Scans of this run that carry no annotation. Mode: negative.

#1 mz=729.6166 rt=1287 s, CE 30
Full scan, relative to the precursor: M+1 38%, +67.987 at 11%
data = [(623.5656, 48), (622.4917, 60), (507.3984, 56), (320.9734, 53), (276.7607, 52), (262.9325, 48), (224.0190, 63), (224.0065, 100), (209.8578, 44), (207.8873, 48), (176.0419, 54), (68.8881, 48)]

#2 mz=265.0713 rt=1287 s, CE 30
data = [(229.0944, 16), (220.7499, 86), (184.9182, 13), (170.9470, 33), (132.8787, 26), (128.0090, 15), (113.0347, 13), (112.9844, 100), (106.9253, 12), (101.9830, 11), (68.9945, 20), (65.9007, 13), (61.9872, 12)]

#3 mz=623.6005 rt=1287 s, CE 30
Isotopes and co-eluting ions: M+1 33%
data = [(623.5991, 100), (346.0410, 18), (220.7758, 15), (220.7539, 19), (220.7416, 88), (112.9846, 26), (91.0252, 15), (91.0209, 40), (75.0075, 57), (72.9919, 51), (59.0174, 15), (59.0126, 18), (52.9770, 19), (52.0071, 15)]

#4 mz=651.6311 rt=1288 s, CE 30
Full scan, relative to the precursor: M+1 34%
data = [(651.6299, 100), (419.1124, 23), (372.9648, 18), (369.3938, 21), (325.0503, 19), (311.1776, 21), (215.7529, 20), (115.8402, 20), (92.0660, 19), (91.0208, 44), (85.0282, 32), (75.0076, 51), (72.9920, 40), (71.9388, 19)]

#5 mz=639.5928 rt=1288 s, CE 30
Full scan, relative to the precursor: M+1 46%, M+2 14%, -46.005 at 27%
data = [(639.5923, 79), (619.5848, 6), (602.3948, 3), (519.5174, 3), (516.4174, 3), (369.8844, 3), (349.9554, 3), (317.1584, 3), (259.1900, 3), (106.0794, 3), (93.0165, 100), (91.0209, 4), (73.0104, 3), (71.0658, 3)]

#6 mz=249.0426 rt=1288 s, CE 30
data = [(154.9729, 100), (112.9845, 79)]

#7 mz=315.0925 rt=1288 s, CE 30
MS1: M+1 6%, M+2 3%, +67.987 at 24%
data = [(221.1693, 2), (201.0986, 1), (112.9845, 100), (68.9945, 25)]

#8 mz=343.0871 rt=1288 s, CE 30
data = [(284.7827, 2), (224.8741, 4), (170.1734, 2), (112.9845, 100), (104.0339, 2), (68.9945, 24)]

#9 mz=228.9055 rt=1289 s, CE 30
data = [(228.9056, 3), (196.9155, 4), (115.0501, 3), (113.0345, 3), (112.9845, 100), (87.0552, 2), (68.9945, 26)]

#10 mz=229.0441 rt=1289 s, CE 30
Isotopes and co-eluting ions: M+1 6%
data = [(196.9155, 4), (115.0502, 3), (113.0344, 3), (112.9845, 100), (87.0552, 2), (68.9945, 27)]

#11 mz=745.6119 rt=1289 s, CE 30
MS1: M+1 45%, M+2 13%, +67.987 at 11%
data = [(572.1093, 27), (451.1102, 24), (370.9870, 24), (345.7763, 24), (344.4247, 25), (223.1701, 100), (160.8448, 24), (134.0480, 22), (131.1685, 23), (78.0198, 22)]

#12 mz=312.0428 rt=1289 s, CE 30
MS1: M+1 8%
data = [(223.0971, 2), (112.9845, 100), (68.9945, 18)]

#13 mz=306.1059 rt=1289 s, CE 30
data = [(247.9796, 3), (223.2594, 4), (223.2457, 3), (219.8719, 2), (197.9789, 2), (124.0522, 2), (85.9398, 2), (80.0377, 1), (69.0621, 1), (61.9871, 100)]

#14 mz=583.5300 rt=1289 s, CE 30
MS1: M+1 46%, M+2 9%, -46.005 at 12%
data = [(583.5298, 83), (563.5222, 6), (511.7119, 2), (491.1378, 2), (436.7619, 2), (343.6602, 2), (326.0402, 2), (272.3155, 2), (267.1082, 2), (224.9290, 5), (93.0166, 100), (91.0208, 3), (73.0104, 2), (65.0171, 2)]

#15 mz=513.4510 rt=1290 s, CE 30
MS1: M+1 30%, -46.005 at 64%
data = [(513.4504, 100), (493.4461, 8), (221.2000, 32), (112.9840, 6), (93.0165, 72), (91.0209, 9), (72.0713, 6)]

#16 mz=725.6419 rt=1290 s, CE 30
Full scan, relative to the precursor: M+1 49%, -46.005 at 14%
data = [(620.8069, 16), (500.4295, 16), (251.2224, 13), (220.8326, 100), (112.9842, 21), (93.0166, 57), (64.9425, 15)]

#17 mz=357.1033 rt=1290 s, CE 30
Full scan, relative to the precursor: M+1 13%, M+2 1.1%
data = [(112.9845, 100), (68.9945, 23)]

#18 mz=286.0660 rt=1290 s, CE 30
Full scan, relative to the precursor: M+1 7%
data = [(217.9791, 4), (183.9126, 2), (170.0561, 1), (112.9845, 100), (106.9851, 6), (68.9945, 21)]

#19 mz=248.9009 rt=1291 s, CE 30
data = [(154.9729, 100), (112.9844, 69)]

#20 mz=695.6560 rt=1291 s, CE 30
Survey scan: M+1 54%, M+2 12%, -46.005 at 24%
data = [(695.6561, 59), (643.4109, 6), (542.7794, 7), (526.6381, 6), (390.6671, 6), (365.7642, 6), (334.7335, 6), (253.2844, 6), (159.8921, 6), (94.8575, 5), (93.0165, 100), (91.0207, 6), (67.9697, 6), (58.0592, 7)]

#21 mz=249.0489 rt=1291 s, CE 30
data = [(154.9729, 100), (112.9845, 83)]

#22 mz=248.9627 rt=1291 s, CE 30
data = [(154.9729, 100), (112.9845, 93)]

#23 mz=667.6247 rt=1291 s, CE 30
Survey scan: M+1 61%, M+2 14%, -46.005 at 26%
data = [(667.6249, 59), (647.6198, 5), (548.6332, 4), (507.6770, 4), (468.8807, 4), (413.2970, 5), (312.1650, 4), (294.1152, 4), (270.8203, 5), (189.8613, 4), (108.0215, 4), (102.1157, 4), (93.0166, 100), (91.0208, 9)]

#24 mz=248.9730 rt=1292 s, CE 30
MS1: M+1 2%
data = [(248.9734, 100), (222.0382, 1), (154.9730, 2), (112.9845, 2)]

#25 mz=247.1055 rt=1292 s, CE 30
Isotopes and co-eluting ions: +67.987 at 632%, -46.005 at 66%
data = [(223.9609, 59), (221.0573, 32), (201.0990, 41), (194.8233, 5), (114.0195, 4), (113.0345, 100), (112.9843, 10), (103.0388, 7), (87.0552, 16), (75.9359, 4), (60.0187, 3), (59.0489, 14), (57.0333, 13), (50.9628, 4)]

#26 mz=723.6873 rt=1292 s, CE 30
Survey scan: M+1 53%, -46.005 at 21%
data = [(723.6846, 48), (635.7939, 9), (618.7938, 8), (542.9274, 9), (493.2725, 8), (454.9614, 9), (285.7541, 8), (182.8375, 9), (161.8768, 8), (111.0119, 7), (110.9116, 9), (93.0165, 100), (90.9214, 8)]

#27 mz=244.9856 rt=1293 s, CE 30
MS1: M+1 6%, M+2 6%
data = [(180.9888, 100), (118.9231, 11), (112.9845, 3)]

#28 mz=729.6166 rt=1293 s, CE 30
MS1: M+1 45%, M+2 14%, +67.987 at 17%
data = [(533.0283, 37), (224.0098, 100), (133.1266, 35), (123.0898, 31), (117.1583, 40), (77.9537, 35)]

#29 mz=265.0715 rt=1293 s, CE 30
data = [(229.0943, 27), (224.0395, 27), (170.9471, 19), (132.8785, 13), (129.0128, 15), (115.1561, 10), (112.9846, 100), (98.9320, 10), (96.9588, 15), (75.9701, 10), (68.9945, 15), (65.9637, 9)]

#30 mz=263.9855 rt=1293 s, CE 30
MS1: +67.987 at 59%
data = [(225.9631, 3), (224.0270, 5), (169.9977, 12), (142.0945, 2), (128.0091, 100), (112.9844, 5), (95.0926, 2), (71.9671, 2), (69.0689, 2), (63.8955, 2), (61.9871, 13), (56.0621, 2)]

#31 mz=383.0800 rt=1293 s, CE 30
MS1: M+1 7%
data = [(289.1561, 3), (131.1668, 2), (113.9744, 2), (112.9845, 100), (68.9945, 14)]

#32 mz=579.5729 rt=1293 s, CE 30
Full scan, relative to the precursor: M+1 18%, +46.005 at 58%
data = [(579.5720, 100), (564.0632, 10), (395.3449, 10), (181.1477, 10), (165.8238, 11), (128.9449, 11), (122.8522, 9), (112.9847, 13), (107.8561, 13), (62.9980, 10), (59.0125, 19)]

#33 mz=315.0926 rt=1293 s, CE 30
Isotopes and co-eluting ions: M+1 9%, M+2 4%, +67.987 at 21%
data = [(222.9217, 1), (201.0987, 1), (154.9730, 1), (112.9845, 100), (68.9945, 24)]

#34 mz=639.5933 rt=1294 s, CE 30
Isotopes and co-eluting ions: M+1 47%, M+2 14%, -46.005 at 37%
data = [(639.5923, 66), (619.5861, 9), (492.3100, 3), (328.4073, 3), (224.0988, 9), (122.9297, 4), (102.1230, 3), (93.0166, 100), (91.0210, 5), (63.0939, 3)]

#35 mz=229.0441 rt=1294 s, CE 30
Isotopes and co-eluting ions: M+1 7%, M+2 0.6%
data = [(196.9155, 4), (115.0502, 3), (113.0346, 3), (112.9846, 100), (87.0552, 3), (68.9945, 28)]

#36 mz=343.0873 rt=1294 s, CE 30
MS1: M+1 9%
data = [(225.0453, 2), (149.9682, 1), (116.0925, 2), (112.9846, 100), (86.9199, 2), (72.0451, 1), (68.9946, 23), (57.9444, 2), (57.9421, 1)]

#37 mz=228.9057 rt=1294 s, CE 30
data = [(228.9056, 3), (196.9155, 4), (115.0502, 3), (113.0345, 3), (112.9845, 100), (87.0552, 2), (68.9945, 26)]

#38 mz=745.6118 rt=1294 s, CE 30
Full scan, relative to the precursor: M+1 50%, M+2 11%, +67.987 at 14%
data = [(738.4531, 41), (699.6016, 47), (413.4889, 50), (223.1743, 100), (223.1615, 68), (186.0631, 43), (176.8132, 40), (147.0912, 37)]

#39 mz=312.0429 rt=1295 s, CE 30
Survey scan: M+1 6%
data = [(223.1558, 3), (112.9845, 100), (68.9945, 15)]

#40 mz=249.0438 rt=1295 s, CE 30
data = [(154.9729, 100), (112.9844, 79)]

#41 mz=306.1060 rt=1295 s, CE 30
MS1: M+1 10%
data = [(247.9796, 4), (223.2513, 6), (112.0425, 1), (66.0728, 1), (61.9871, 100), (58.9110, 2)]

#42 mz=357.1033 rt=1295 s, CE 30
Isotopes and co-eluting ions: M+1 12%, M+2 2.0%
data = [(112.9845, 100), (68.9945, 22)]

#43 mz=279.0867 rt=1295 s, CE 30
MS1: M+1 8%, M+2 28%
data = [(243.1101, 86), (215.1148, 100), (187.1195, 11), (181.1213, 6), (148.0140, 6), (142.0609, 5), (133.8853, 5), (128.0092, 45), (118.9913, 6), (115.0501, 15), (113.0345, 7), (112.9842, 6), (61.9870, 7)]

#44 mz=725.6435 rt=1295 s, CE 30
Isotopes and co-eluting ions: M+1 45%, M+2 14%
data = [(721.1493, 13), (669.5061, 15), (614.3402, 13), (576.4091, 12), (369.8564, 13), (291.3209, 12), (285.1200, 13), (220.8321, 100), (174.2049, 15), (146.9291, 13), (118.9234, 11), (118.0810, 11), (112.9844, 16), (93.0165, 32)]

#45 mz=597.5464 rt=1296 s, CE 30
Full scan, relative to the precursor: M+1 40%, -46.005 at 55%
data = [(597.5431, 89), (561.7654, 12), (552.8428, 14), (322.2833, 11), (160.8993, 10), (134.8558, 11), (94.9959, 12), (93.0166, 100)]

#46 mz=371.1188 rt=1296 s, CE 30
data = [(268.2814, 3), (236.1728, 3), (225.1467, 4), (203.8766, 3), (180.8488, 3), (175.0354, 4), (112.9845, 100), (68.9944, 22)]

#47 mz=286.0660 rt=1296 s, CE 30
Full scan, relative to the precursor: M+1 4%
data = [(217.9791, 4), (183.9128, 2), (172.0724, 1), (168.0020, 1), (112.9845, 100), (106.9853, 5), (68.9945, 22)]

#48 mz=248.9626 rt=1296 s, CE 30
data = [(220.7834, 20), (154.9730, 100), (112.9845, 83)]

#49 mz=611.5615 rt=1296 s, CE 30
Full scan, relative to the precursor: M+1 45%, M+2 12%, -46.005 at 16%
data = [(611.5613, 73), (591.5533, 6), (575.2226, 3), (439.8506, 3), (304.7008, 2), (245.0293, 3), (231.0484, 3), (220.7792, 17), (220.7657, 8), (122.9083, 2), (93.0166, 100), (92.0247, 2), (91.0207, 3)]

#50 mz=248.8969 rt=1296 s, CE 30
data = [(154.9729, 100), (112.9845, 78)]

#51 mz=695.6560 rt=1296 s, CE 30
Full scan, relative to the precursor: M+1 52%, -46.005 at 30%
data = [(695.6552, 61), (675.6504, 10), (276.2945, 8), (220.9431, 16), (220.9297, 35), (151.0216, 7), (104.9144, 7), (93.0166, 100)]

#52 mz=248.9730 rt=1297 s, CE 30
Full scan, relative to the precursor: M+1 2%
data = [(248.9734, 100), (154.9729, 3), (112.9844, 3)]

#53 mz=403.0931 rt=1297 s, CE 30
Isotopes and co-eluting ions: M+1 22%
data = [(301.8866, 3), (265.3266, 3), (222.0297, 19), (222.0196, 4), (158.9746, 72), (154.9320, 8), (149.1407, 3), (137.9987, 3), (132.9222, 3), (127.0364, 10), (115.9196, 100), (112.9844, 10), (110.9419, 5), (100.9324, 75)]

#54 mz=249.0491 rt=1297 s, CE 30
data = [(249.0457, 16), (154.9729, 100), (112.9845, 74)]

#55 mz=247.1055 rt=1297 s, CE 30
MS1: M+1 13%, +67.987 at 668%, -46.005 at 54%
data = [(223.9611, 38), (201.0988, 38), (129.0124, 3), (116.9794, 3), (113.0345, 100), (112.9845, 8), (103.0389, 4), (87.0552, 15), (59.0489, 11), (57.0333, 8)]

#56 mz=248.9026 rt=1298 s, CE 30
data = [(154.9729, 100), (112.9845, 81)]

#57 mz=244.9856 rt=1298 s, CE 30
data = [(217.1198, 2), (180.9887, 100), (118.9231, 14), (112.9845, 3)]

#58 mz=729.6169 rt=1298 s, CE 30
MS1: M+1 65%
data = [(715.9494, 28), (442.7115, 27), (289.7439, 26), (271.0771, 25), (250.7789, 30), (224.0137, 100), (224.0021, 29), (172.8259, 25), (149.1200, 24), (118.1059, 25), (92.0735, 27), (87.1097, 27), (63.8905, 26), (55.9080, 25)]

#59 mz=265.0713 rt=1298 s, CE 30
data = [(229.0944, 19), (179.8284, 8), (170.9476, 26), (132.8787, 12), (129.0126, 10), (129.0065, 9), (113.0347, 9), (112.9845, 100), (82.0515, 9), (68.9946, 26), (62.9852, 9), (62.0619, 8), (55.0604, 8), (51.9901, 9)]

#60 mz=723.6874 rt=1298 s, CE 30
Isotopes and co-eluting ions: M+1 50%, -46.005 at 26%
data = [(723.6868, 61), (413.1629, 9), (390.0645, 9), (387.1420, 9), (365.8849, 10), (206.8655, 8), (197.9294, 8), (146.0304, 9), (119.0017, 10), (105.8848, 10), (93.0166, 100), (86.0313, 9), (75.0972, 10), (71.9959, 10)]

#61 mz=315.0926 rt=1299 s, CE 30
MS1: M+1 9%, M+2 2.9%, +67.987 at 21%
data = [(201.0990, 1), (154.9730, 1), (113.0346, 1), (112.9845, 100), (68.9946, 22)]

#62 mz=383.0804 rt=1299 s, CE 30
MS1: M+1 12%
data = [(358.6852, 2), (278.1302, 2), (253.1840, 2), (234.7323, 2), (181.8958, 2), (139.0058, 3), (133.8356, 2), (112.9845, 100), (74.9860, 2), (70.0522, 2), (68.9945, 12), (59.0487, 2)]

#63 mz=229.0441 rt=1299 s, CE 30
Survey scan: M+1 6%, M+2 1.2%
data = [(201.0989, 1), (196.9155, 5), (115.0503, 4), (113.0346, 4), (112.9846, 100), (87.0552, 3), (68.9945, 27)]

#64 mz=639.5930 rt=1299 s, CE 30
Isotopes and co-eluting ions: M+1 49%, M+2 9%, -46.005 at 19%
data = [(639.5920, 71), (619.5840, 8), (494.0188, 3), (320.2654, 3), (226.8855, 3), (224.0977, 8), (190.9988, 3), (160.1513, 3), (105.0615, 3), (94.9962, 2), (93.0166, 100), (91.0209, 5), (73.0103, 3)]

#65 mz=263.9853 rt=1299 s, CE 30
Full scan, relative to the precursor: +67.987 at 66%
data = [(224.0355, 4), (224.0221, 4), (198.1582, 2), (169.9978, 14), (162.0440, 2), (158.8712, 2), (128.0092, 100), (117.0790, 3), (112.9844, 4), (70.9901, 2), (61.9871, 16), (60.0789, 2)]

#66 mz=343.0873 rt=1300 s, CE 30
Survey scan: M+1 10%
data = [(329.7957, 1), (224.8699, 3), (112.9845, 100), (104.9931, 1), (101.0817, 1), (68.9945, 25)]

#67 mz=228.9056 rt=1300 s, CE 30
data = [(228.9056, 3), (201.0990, 1), (196.9155, 5), (115.0502, 4), (113.0345, 4), (112.9845, 100), (87.0552, 3), (68.9945, 26)]

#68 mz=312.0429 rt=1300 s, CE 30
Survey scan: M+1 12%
data = [(250.9832, 1), (112.9845, 100), (68.9945, 14)]

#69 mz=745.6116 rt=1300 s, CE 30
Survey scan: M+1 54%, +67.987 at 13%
data = [(406.8317, 22), (372.2623, 24), (346.8828, 26), (223.2609, 100), (212.0425, 24), (186.9560, 24), (168.8155, 23), (131.9493, 23), (111.0859, 24)]

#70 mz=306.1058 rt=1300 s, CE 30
data = [(301.0447, 1), (277.0930, 2), (247.9795, 2), (221.2531, 12), (61.9871, 100)]

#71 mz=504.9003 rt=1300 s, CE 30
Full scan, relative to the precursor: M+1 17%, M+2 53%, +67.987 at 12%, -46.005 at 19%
data = [(493.1062, 17), (250.8902, 13), (250.8751, 16), (221.2433, 100), (201.1842, 14), (153.8996, 14), (127.9933, 13), (112.9847, 16), (65.0405, 12)]

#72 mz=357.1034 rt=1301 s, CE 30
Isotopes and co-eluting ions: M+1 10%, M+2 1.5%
data = [(221.1295, 2), (112.9846, 100), (68.9945, 23)]

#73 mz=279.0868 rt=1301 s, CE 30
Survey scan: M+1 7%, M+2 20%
data = [(243.1100, 81), (224.9632, 6), (215.1147, 100), (187.1191, 12), (164.0307, 4), (132.1626, 4), (128.0092, 48), (118.9913, 9), (115.0501, 13), (113.0343, 8), (69.0766, 4), (61.9870, 8), (57.9761, 4)]

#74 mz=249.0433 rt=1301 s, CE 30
data = [(154.9729, 100), (112.9845, 86)]

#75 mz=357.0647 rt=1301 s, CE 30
data = [(112.9846, 100), (68.9945, 22)]

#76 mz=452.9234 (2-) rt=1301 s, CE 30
data = [(501.7959, 5), (497.8878, 5), (465.4304, 5), (301.5285, 6), (248.9613, 11), (221.6044, 10), (221.5892, 18), (180.9724, 23), (152.9772, 5), (112.9844, 100), (91.0880, 5), (89.3668, 5), (75.4036, 5), (69.3480, 5)]

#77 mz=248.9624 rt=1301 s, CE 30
data = [(154.9729, 100), (112.9845, 80)]

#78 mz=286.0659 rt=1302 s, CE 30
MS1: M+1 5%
data = [(217.9792, 5), (183.9122, 1), (112.9845, 100), (106.9852, 5), (68.9945, 23), (59.0489, 1)]

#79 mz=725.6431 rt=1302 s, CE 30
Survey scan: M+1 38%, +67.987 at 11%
data = [(694.9784, 45), (646.8431, 50), (399.0418, 53), (380.3660, 45), (276.7816, 48), (236.0312, 51), (196.7831, 48), (186.1690, 42), (112.9846, 58), (101.0745, 43), (94.9725, 44), (93.0164, 100), (51.8967, 46)]

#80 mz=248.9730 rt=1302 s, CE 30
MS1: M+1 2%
data = [(248.9734, 100), (220.7877, 1), (154.9729, 3), (112.9845, 2)]

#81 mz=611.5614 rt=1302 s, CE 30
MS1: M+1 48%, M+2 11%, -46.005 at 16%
data = [(611.5608, 65), (591.5541, 7), (548.9182, 3), (385.8436, 3), (368.4358, 3), (286.1387, 2), (277.0450, 2), (274.1964, 2), (93.0166, 100), (91.0209, 4), (74.9554, 3), (74.8967, 2), (65.9166, 3)]

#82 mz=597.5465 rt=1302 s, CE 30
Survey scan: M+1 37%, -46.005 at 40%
data = [(597.5456, 100), (479.2363, 10), (340.2053, 9), (288.2716, 9), (251.8708, 9), (246.1065, 9), (203.0946, 10), (187.2018, 9), (108.9064, 11), (108.0353, 9), (93.0165, 82), (91.0206, 13)]

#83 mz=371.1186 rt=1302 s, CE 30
data = [(315.1785, 5), (218.8608, 4), (169.1082, 3), (157.1566, 3), (136.8868, 3), (126.9040, 6), (112.9845, 100), (108.0027, 2), (68.9945, 20), (63.9183, 3), (61.9871, 4)]

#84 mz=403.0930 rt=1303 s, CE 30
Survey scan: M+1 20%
data = [(381.1682, 3), (293.7679, 3), (251.2712, 3), (198.9220, 5), (176.8848, 3), (162.9548, 3), (158.9747, 68), (154.9322, 4), (150.0639, 3), (127.0367, 3), (115.9196, 100), (112.9846, 13), (110.9418, 3), (100.9324, 60)]

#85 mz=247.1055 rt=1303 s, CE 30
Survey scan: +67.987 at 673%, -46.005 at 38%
data = [(223.9612, 45), (201.0988, 40), (180.9888, 3), (178.9481, 4), (131.0338, 4), (113.0345, 100), (112.9844, 8), (103.0388, 9), (87.0551, 14), (64.9757, 3), (59.0490, 13), (57.0333, 4)]

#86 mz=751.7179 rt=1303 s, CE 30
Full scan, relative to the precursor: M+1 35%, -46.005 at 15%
data = [(751.7183, 31), (412.6662, 16), (382.9882, 14), (359.8834, 14), (277.0881, 17), (252.7439, 14), (158.1756, 13), (110.1292, 17), (93.0166, 100), (80.1145, 16), (78.1054, 14)]

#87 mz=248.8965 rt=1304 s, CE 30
data = [(154.9729, 100), (112.9845, 82)]

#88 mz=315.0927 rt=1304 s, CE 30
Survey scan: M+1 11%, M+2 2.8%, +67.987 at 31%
data = [(201.0990, 2), (154.9729, 1), (112.9846, 100), (68.9945, 25)]

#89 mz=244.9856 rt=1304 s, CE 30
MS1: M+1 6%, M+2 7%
data = [(217.1202, 1), (180.9888, 100), (129.0547, 1), (118.9231, 14), (112.9844, 3)]

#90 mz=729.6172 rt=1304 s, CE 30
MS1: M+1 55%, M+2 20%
data = [(535.8860, 35), (529.9214, 44), (515.8223, 40), (461.9113, 43), (449.8159, 35), (382.1686, 31), (256.8471, 39), (244.2157, 38), (224.0082, 100), (208.9465, 39)]

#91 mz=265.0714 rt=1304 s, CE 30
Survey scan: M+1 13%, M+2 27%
data = [(260.3088, 12), (230.0612, 10), (229.0938, 30), (188.2252, 11), (170.9469, 28), (139.1540, 10), (135.9382, 10), (132.8785, 27), (129.0123, 15), (128.0092, 16), (113.0346, 19), (112.9845, 100), (68.9944, 21), (61.9870, 14)]

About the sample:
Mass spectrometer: Thermo Q Exactive HF-X Orbitrap
Method: reversed phase C30, polarity switching
Run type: pooled QC
Run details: material: Blood (plasma); sec fraction: QC Pool; sample source: Plasma VLDL Fraction; chromatography: Reversed phase; Thermo Accucore C30 (150 x 2.1 mm, 2.6 µm)
Title: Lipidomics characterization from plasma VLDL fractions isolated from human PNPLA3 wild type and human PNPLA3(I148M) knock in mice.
